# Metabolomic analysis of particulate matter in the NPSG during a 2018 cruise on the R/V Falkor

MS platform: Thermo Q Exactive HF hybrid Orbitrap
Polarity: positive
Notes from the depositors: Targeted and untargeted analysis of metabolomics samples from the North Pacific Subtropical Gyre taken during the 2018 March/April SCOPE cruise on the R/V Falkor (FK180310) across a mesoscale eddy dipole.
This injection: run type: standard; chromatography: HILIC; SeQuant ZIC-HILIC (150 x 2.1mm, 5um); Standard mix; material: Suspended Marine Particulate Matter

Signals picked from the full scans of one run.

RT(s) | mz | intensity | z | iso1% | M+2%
695 | 229.067 | 1.3e5 | - | - | -
695 | 122.547 | 1.1e5 | - | - | -
695 | 174.113 | 5.4e4 | - | - | -
695 | 114.055 | 5.1e4 | - | - | -
695 | 149.096 | 4.7e4 | - | - | -
695 | 253.143 | 4.6e4 | - | - | -
695 | 648.885 | 4.3e4 | - | - | -
695 | 188.067 | 4.2e4 | - | - | -
695 | 286.147 | 6.8e4 | - | - | -
695 | 357.026 | 6.6e4 | - | - | -
695 | 298.097 | 6.5e4 | - | - | -
695 | 169.050 | 5.4e4 | - | - | -
695 | 327.037 | 4.9e4 | - | - | -
695 | 271.974 | 4.8e4 | - | - | -
695 | 202.108 | 4.7e4 | - | - | -
695 | 213.149 | 4.4e4 | - | - | -
696 | 231.028 | 7.9e4 | - | - | -
696 | 293.064 | 6.3e4 | - | - | -
696 | 227.034 | 5.9e4 | - | - | -
697 | 336.053 | 7.0e4 | - | - | -
697 | 324.202 | 5.4e4 | - | - | -
697 | 123.964 | 4.9e4 | - | - | -
697 | 85.077 | 4.4e4 | - | - | -
697 | 122.940 | 4.3e4 | - | - | -
697 | 167.154 | 4.2e4 | - | - | -
698 | 168.033 | 2.1e5 | - | - | -
698 | 462.141 | 6.8e4 | - | - | -
698 | 201.112 | 6.5e4 | - | - | -
698 | 522.247 | 5.7e4 | - | - | -
698 | 255.123 | 4.7e4 | - | - | -
698 | 218.139 | 4.7e4 | - | - | -
698 | 237.149 | 4.6e4 | - | - | -
698 | 119.036 | 4.3e4 | - | - | -
698 | 169.134 | 4.2e4 | - | - | -
698 | 153.076 | 4.0e4 | - | - | -
699 | 259.031 | 2.1e5 | - | - | -
699 | 257.138 | 5.1e4 | - | - | -
700 | 157.170 | 2.0e5 | - | - | -
700 | 382.065 | 6.2e4 | - | - | -
700 | 168.078 | 4.9e4 | - | - | -
